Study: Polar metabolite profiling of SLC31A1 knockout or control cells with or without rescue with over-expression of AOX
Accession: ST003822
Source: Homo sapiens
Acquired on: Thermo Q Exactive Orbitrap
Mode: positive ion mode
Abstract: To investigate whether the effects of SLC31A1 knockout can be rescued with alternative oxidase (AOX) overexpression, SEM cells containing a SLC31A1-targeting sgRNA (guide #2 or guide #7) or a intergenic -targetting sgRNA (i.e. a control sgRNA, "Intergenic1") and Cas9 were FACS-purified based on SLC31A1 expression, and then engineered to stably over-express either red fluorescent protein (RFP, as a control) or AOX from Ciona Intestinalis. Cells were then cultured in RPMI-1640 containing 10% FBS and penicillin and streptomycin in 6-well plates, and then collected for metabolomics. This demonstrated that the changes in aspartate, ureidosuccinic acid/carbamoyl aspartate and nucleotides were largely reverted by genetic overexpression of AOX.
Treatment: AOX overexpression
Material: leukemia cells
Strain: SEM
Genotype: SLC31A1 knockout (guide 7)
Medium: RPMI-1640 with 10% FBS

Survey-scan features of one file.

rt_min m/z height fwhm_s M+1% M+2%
8.79 312.092 2.3e5 37 - -
8.79 255.016 2.2e5 16 - -
8.79 253.032 1.4e5 9 - -
8.79 405.207 1.2e5 13 - -
8.79 273.018 1.2e5 10 - -
8.79 366.101 1.1e5 46 - -
8.79 736.097 1.1e5 12 - -
8.79 214.032 1.0e5 15 - -
8.79 308.097 9.9e4 12 - -
8.79 127.020 8.7e4 12 - -
8.79 861.106 8.4e4 10 - -
8.79 377.118 8.1e4 16 - -
8.79 417.067 8.1e4 36 - -
8.79 406.097 7.5e4 12 - -
8.79 228.050 6.1e4 13 - -
8.82 486.071 3.5e5 21 - -
8.82 237.006 2.7e5 18 - -
8.82 127.021 2.1e5 10 - -
8.82 306.081 1.9e5 36 - -
8.82 373.036 1.4e5 15 - -
8.82 126.017 1.3e5 9 - -
8.82 611.081 1.2e5 13 - -
8.82 485.074 1.2e5 16 - -
8.82 367.003 1.2e5 7 - -
8.82 316.058 1.0e5 21 - -
8.82 393.081 1.0e5 10 - -
8.82 199.060 7.4e4 12 - -
8.82 317.085 7.1e4 16 - -
8.84 288.069 3.4e5 18 - -
8.84 261.060 2.7e5 25 - -
8.84 164.055 2.3e5 37 - -
8.84 92.016 2.3e5 12 - -
8.84 337.094 2.3e5 38 - -
8.84 400.143 2.2e5 36 - -
8.84 430.063 1.7e5 16 - -
8.84 128.034 1.7e5 28 - -
8.84 282.081 1.5e5 21 - -
8.84 370.096 1.3e5 16 - -
8.84 398.016 1.3e5 13 - -
8.84 159.029 1.3e5 13 - -
8.84 351.056 1.3e5 16 - -
8.84 486.144 1.2e5 15 - -
8.84 290.086 1.1e5 41 - -
8.84 598.098 1.1e5 10 - -
8.84 233.113 1.0e5 13 - -
8.84 234.061 1.0e5 36 - -
8.84 158.045 1.0e5 28 - -
8.84 395.026 9.5e4 12 - -
8.84 414.059 8.4e4 13 - -
8.87 72.080 3.8e5 7 - -
8.87 95.013 3.7e5 19 - -
8.87 329.144 3.4e5 22 - -
8.87 375.039 3.1e5 31 - -
8.87 291.082 3.0e5 28 - -
8.87 105.110 3.0e5 28 - -
8.87 98.984 3.0e5 10 - -
8.87 97.027 3.0e5 13 - -
8.87 584.067 2.5e5 10 - -
8.87 258.054 1.7e5 34 - -
8.87 87.016 1.7e5 12 - -
8.87 338.085 1.7e5 37 - -
8.87 531.092 1.6e5 13 - -
8.87 276.998 1.5e5 19 - -
8.87 435.018 1.5e5 22 - -
8.87 442.117 1.4e5 33 - -
8.87 113.023 1.3e5 24 - -
8.87 460.054 1.3e5 37 - -
8.87 491.100 1.0e5 16 - -
8.87 364.988 9.3e4 10 - -
8.87 470.075 9.0e4 13 - -
8.87 413.037 7.5e4 10 - -
8.89 218.066 3.0e5 21 - -
8.89 249.060 2.5e5 22 - -
8.89 248.035 1.9e5 9 - -
8.89 390.102 1.5e5 36 - -
8.89 101.017 1.0e5 36 - -
8.89 137.059 9.6e4 15 - -
8.89 610.060 8.8e4 7 - -
8.89 111.008 8.4e4 9 - -
8.89 269.106 8.3e4 34 - -
8.92 243.049 1.1e5 34 - -
8.92 420.317 1.0e5 79 - -
8.92 171.055 9.9e4 6 - -
8.92 281.105 8.9e4 53 - -
8.92 286.113 8.4e4 13 - -
8.94 399.011 2.9e5 36 - -
8.94 270.054 1.8e5 33 - -
8.94 551.073 1.1e5 16 - -
8.94 73.789 1.1e5 9 - -
8.94 695.126 1.0e5 12 - -
8.94 323.060 1.0e5 21 - -
8.94 375.051 8.3e4 16 - -
8.94 381.101 7.5e4 36 - -
8.97 384.041 2.9e5 21 - -
8.97 370.051 2.2e5 18 - -
8.97 376.041 9.2e4 18 - -
8.97 85.052 9.0e4 12 - -
8.97 331.064 7.8e4 33 - -
8.97 231.050 7.7e4 10 - -
8.99 428.138 3.4e5 34 - -
8.99 158.154 3.2e5 164 - -
8.99 408.112 1.8e5 40 - -
8.99 327.070 1.5e5 30 - -
8.99 153.066 9.4e4 30 - -
8.99 393.081 8.6e4 16 - -
8.99 480.133 5.6e4 10 - -
9.02 416.067 3.3e5 31 - -
9.02 347.058 3.2e5 24 - -
9.02 73.790 2.6e5 9 - -
9.02 181.097 1.7e5 19 - -
9.02 321.079 1.5e5 37 - -
9.02 449.068 1.3e5 22 - -
9.02 789.124 1.3e5 13 - -
9.02 686.091 1.1e5 9 - -
9.02 225.039 9.7e4 27 - -
9.02 230.140 8.4e4 13 - -
9.02 363.113 7.8e4 9 - -
9.04 848.125 2.0e5 13 55 -
9.04 414.123 1.6e5 40 - -
9.04 693.129 1.5e5 28 - -
9.04 205.191 8.7e4 34 - -
9.04 173.092 8.3e4 13 - -
9.06 88.039 3.9e5 15 - -
9.06 74.023 3.6e5 12 - -
9.06 134.058 3.3e5 13 - -
9.06 157.061 3.2e5 13 - -
9.06 301.113 2.1e5 12 - -
9.06 492.114 2.0e5 12 - -
9.06 216.063 1.1e5 6 - -
9.06 430.090 1.0e5 30 - -
9.06 299.072 9.5e4 22 - -
9.06 259.092 8.6e4 27 - -
9.06 143.082 8.5e4 16 - -
9.06 140.126 8.4e4 37 - -
9.06 219.047 8.4e4 7 - -
9.06 309.226 6.3e4 30 - -
9.09 543.167 2.6e5 12 - -
9.09 231.061 1.4e5 12 - -
9.09 457.129 1.4e5 12 - -
9.09 227.066 1.2e5 15 - -
9.09 190.119 1.1e5 13 - -
9.09 409.096 1.0e5 27 - -
9.09 309.092 6.6e4 10 - -
9.11 200.055 1.9e5 27 - -
9.11 339.102 1.5e5 21 - -
9.11 244.165 1.1e5 31 - -
9.11 452.102 6.6e4 18 - -
9.14 303.081 3.1e5 13 - -
9.14 265.111 2.8e5 33 - -
9.14 433.107 2.5e5 36 - -
9.14 345.041 1.9e5 15 - -
9.14 127.039 1.8e5 15 - -
9.14 431.078 1.7e5 16 - -
9.14 254.087 1.5e5 15 - -
9.14 350.107 1.5e5 40 - -
9.14 305.097 1.4e5 98 - -
9.14 323.144 1.3e5 13 - -
9.14 271.043 1.2e5 19 - -
9.14 253.092 1.1e5 18 - -
9.14 277.074 1.1e5 31 - -
9.14 364.096 1.0e5 18 - -
9.14 216.050 9.4e4 15 - -
9.14 133.019 9.1e4 12 - -
9.14 234.097 8.2e4 24 - -
9.14 451.106 6.5e4 24 - -
9.16 364.123 3.4e5 31 - -
9.16 172.060 2.5e5 27 - -
9.16 188.055 2.4e5 19 - -
9.16 281.061 2.2e5 46 - -
9.16 248.124 2.1e5 19 - -
9.16 463.088 1.9e5 15 - -
9.16 155.045 1.9e5 13 - -
9.16 346.063 1.8e5 16 - -
9.16 569.143 1.7e5 25 - -
9.16 473.118 1.3e5 9 - -
9.16 305.086 1.2e5 33 - -
9.16 320.060 1.2e5 30 - -
9.16 431.057 1.1e5 18 - -
9.16 267.097 1.0e5 13 - -
9.16 361.074 7.7e4 24 - -
9.16 421.334 7.6e4 31 - -
9.16 304.113 7.0e4 10 - -
9.16 276.090 7.0e4 15 - -
9.19 340.086 3.8e5 15 - -
9.19 666.129 3.2e5 15 38 -
9.19 316.063 2.9e5 12 - -
9.19 324.091 2.5e5 40 - -
9.19 289.053 2.2e5 36 - -
9.19 380.117 2.2e5 49 - -
9.19 185.056 2.0e5 12 - -
9.19 329.047 1.9e5 15 - -
9.19 229.082 1.8e5 12 - -
9.19 304.065 1.5e5 38 - -
9.19 401.069 1.4e5 13 - -
9.19 427.098 1.4e5 12 - -
9.19 373.074 1.3e5 15 - -
9.19 333.069 1.1e5 6 - -
9.19 447.073 9.9e4 34 - -
9.19 183.076 9.0e4 9 - -
9.19 385.072 7.9e4 36 - -
9.19 282.081 7.8e4 10 - -
9.19 120.044 7.4e4 6 - -
9.19 406.097 7.2e4 18 - -
9.19 139.050 7.1e4 36 - -
9.19 447.111 7.1e4 16 - -
9.19 159.186 6.7e4 28 - -
9.19 412.088 5.9e4 10 - -
9.21 144.066 3.8e5 18 - -
9.21 302.097 3.1e5 16 - -
9.21 363.052 2.9e5 15 - -
9.21 290.098 2.7e5 9 - -
9.21 407.080 2.1e5 19 - -
9.21 410.128 2.1e5 50 - -
9.21 133.069 1.8e5 12 - -
9.21 449.089 1.8e5 15 - -
9.21 323.107 1.7e5 24 - -
9.21 410.072 1.4e5 33 - -
9.21 429.059 1.2e5 31 - -
9.21 195.076 1.1e5 40 - -
9.21 317.047 9.8e4 38 - -
9.21 259.042 9.7e4 7 - -
9.21 480.133 8.5e4 15 - -
9.21 358.097 8.2e4 27 - -
9.21 414.103 7.7e4 15 - -
9.21 190.082 7.5e4 25 - -
9.21 360.091 7.5e4 9 - -
9.21 168.065 6.7e4 15 - -
9.24 291.068 3.7e5 13 - -
9.24 238.092 3.5e5 21 - -
9.24 537.042 2.8e5 27 - -
9.24 365.069 1.3e5 18 - -
9.24 96.044 1.2e5 47 - -
9.24 389.070 1.1e5 21 - -
9.24 486.145 8.5e4 13 - -
9.24 378.101 7.4e4 7 - -
9.26 339.069 2.5e5 41 - -
9.26 412.040 9.5e4 16 - -
9.26 370.075 4.9e4 13 - -
9.29 148.053 3.7e5 13 - -
9.29 347.095 3.0e5 12 - -
9.29 190.050 8.0e4 27 - -
9.29 194.085 6.1e4 9 - -
9.31 101.060 1.7e5 27 - -
9.31 507.113 1.4e5 10 - -
9.31 556.147 1.2e5 15 - -
9.31 554.132 1.1e5 12 - -
9.31 369.052 1.0e5 33 - -
9.31 470.112 9.5e4 22 - -
9.31 175.071 7.9e4 10 - -
9.31 362.185 7.4e4 7 - -
9.31 79.043 6.6e4 9 - -
9.34 148.012 3.0e5 15 - -
9.34 494.150 1.4e5 12 - -
9.34 163.079 1.4e5 16 - -
9.34 80.049 1.1e5 21 - -
9.34 107.065 1.0e5 10 - -
9.34 227.102 1.0e5 30 - -
9.34 165.113 8.3e4 15 - -
9.34 572.143 8.0e4 9 - -
9.34 470.149 7.9e4 12 - -
9.34 445.977 6.8e4 10 - -
9.34 542.136 5.8e4 10 - -
9.34 484.129 5.8e4 7 - -
9.36 130.056 2.4e5 12 - -
9.36 130.010 2.0e5 15 - -
9.36 295.113 1.7e5 9 - -
9.36 384.113 1.3e5 12 - -
9.36 89.055 1.2e5 12 - -
9.36 528.156 1.1e5 9 - -
9.36 85.052 9.9e4 13 - -
9.36 530.171 9.3e4 7 - -
9.36 393.289 6.4e4 19 - -
9.36 358.071 6.0e4 6 - -
9.36 510.144 5.7e4 10 - -
9.36 176.092 4.6e4 7 - -
9.39 131.047 2.6e5 13 - -
9.39 475.047 1.9e5 10 - -
9.39 85.028 1.9e5 15 - -
9.39 317.082 1.7e5 9 - -
9.39 88.112 1.5e5 34 - -
9.39 146.165 1.4e5 47 - -
9.39 177.090 1.3e5 7 - -
9.39 512.123 1.0e5 10 - -
9.39 227.114 8.8e4 10 - -
9.39 75.031 8.5e4 12 - -
9.39 386.106 7.8e4 15 - -
9.39 100.076 6.4e4 10 - -
9.41 153.071 1.5e5 13 - -
9.41 238.045 1.5e5 9 - -
9.41 150.076 1.1e5 10 - -
9.41 574.159 1.1e5 9 - -
9.41 130.059 1.1e5 13 - -
9.41 359.058 8.9e4 22 - -
9.41 132.057 8.9e4 10 - -
9.41 313.143 6.0e4 21 - -
9.44 148.051 2.1e5 15 - -
9.44 86.096 1.3e5 4 - -
9.44 526.140 6.7e4 13 - -
9.44 386.128 5.9e4 9 - -
9.44 616.166 5.7e4 12 - -
9.46 436.107 1.3e5 51 - -
9.46 421.109 1.3e5 6 - -
9.46 602.155 1.2e5 13 - -
9.46 642.136 7.5e4 6 - -
9.49 184.058 3.8e5 9 - -
9.49 516.152 2.0e5 12 - -
9.49 399.128 1.9e5 13 - -
9.49 531.137 1.7e5 6 - -
9.49 161.165 6.4e4 18 - -
9.51 222.029 2.4e5 16 - -
9.51 389.120 2.3e5 9 - -
9.51 155.045 9.1e4 15 - -
9.51 538.135 8.9e4 6 - -
9.53 427.105 3.6e5 9 - -
9.53 71.073 3.0e5 9 - -
9.53 80.973 2.6e5 6 - -
9.53 321.044 1.8e5 19 - -
9.53 188.091 1.2e5 19 - -
9.56 242.126 3.1e5 12 - -
9.56 76.458 1.1e5 12 - -
9.56 230.140 1.1e5 22 - -
9.56 92.046 9.6e4 12 - -
9.58 263.050 3.3e5 7 - -
9.58 134.045 3.1e5 16 - -
9.58 264.047 2.1e5 13 - -
9.58 871.193 1.7e5 9 - -
9.58 141.139 1.1e5 21 - -
9.58 435.093 8.7e4 16 - -
9.58 84.064 8.1e4 22 - -
9.58 155.082 7.8e4 49 - -
9.58 261.071 7.8e4 19 - -
9.58 70.065 6.5e4 15 - -
9.61 691.132 3.9e5 13 20 -
9.61 463.088 3.6e5 15 - -
9.61 80.973 2.3e5 13 - -
9.61 306.074 1.7e5 12 - -
9.61 76.458 1.6e5 7 - -
9.61 298.096 1.3e5 21 - -
9.63 71.073 2.3e5 7 - -
9.63 345.104 2.1e5 10 - -
9.63 186.052 1.9e5 19 - -
9.63 321.053 1.6e5 15 - -
9.63 376.025 1.4e5 12 - -
9.63 178.123 1.2e5 63 - -
9.63 280.136 1.1e5 114 - -
9.63 530.055 9.3e4 12 - -
9.63 462.092 7.5e4 12 - -
9.66 184.047 3.1e5 10 - -
9.66 263.054 2.1e5 24 - -
9.66 368.117 1.9e5 42 - -
9.66 196.060 1.5e5 7 - -
9.66 213.160 1.3e5 36 - -
9.66 172.061 1.1e5 25 - -
9.68 114.091 3.3e5 30 - -
9.68 378.067 3.1e5 7 - -
9.68 543.026 1.3e5 12 - -
9.68 244.165 1.0e5 6 - -
9.68 340.027 9.8e4 37 - -
9.68 245.077 9.6e4 28 - -
9.68 159.186 8.8e4 71 - -
9.68 180.066 7.9e4 12 - -
9.71 336.139 1.5e5 15 - -
9.71 442.036 9.7e4 7 - -
9.71 113.071 4.9e4 7 - -
9.73 356.086 3.4e5 12 - -
9.73 320.073 1.1e5 13 - -
9.73 460.074 9.7e4 15 - -
9.73 345.033 9.4e4 6 - -
9.73 574.159 8.7e4 46 - -
9.73 429.059 8.6e4 16 - -
9.73 556.148 5.8e4 18 - -
9.76 189.196 3.9e5 69 - -
9.76 184.089 3.1e5 16 - -
9.76 303.081 2.4e5 25 - -
9.76 166.063 2.1e5 15 - -
9.76 144.138 1.5e5 487 - -
9.76 250.998 1.4e5 10 - -
9.76 602.155 1.2e5 28 - -
9.76 172.153 1.2e5 496 - -
9.76 414.123 1.1e5 25 - -
9.76 238.092 1.1e5 27 - -
9.76 85.028 8.8e4 19 - -
9.76 250.988 8.8e4 25 - -
9.76 161.129 8.4e4 16 - -
9.76 218.066 8.4e4 24 - -
9.76 309.226 8.0e4 74 - -
9.76 310.112 7.8e4 33 - -
9.76 141.066 7.8e4 36 - -
9.78 932.096 2.9e5 10 35 -
9.78 308.097 2.0e5 28 - -
9.78 214.071 1.8e5 28 - -
9.78 277.055 1.7e5 19 - -
9.78 622.027 1.3e5 10 - -
9.78 156.029 1.3e5 24 - -
9.78 331.065 1.3e5 19 - -
9.78 148.055 1.2e5 9 - -
9.78 264.090 1.1e5 10 - -
9.78 85.048 9.8e4 9 - -
9.78 295.084 8.6e4 19 - -
9.78 302.086 8.0e4 19 - -
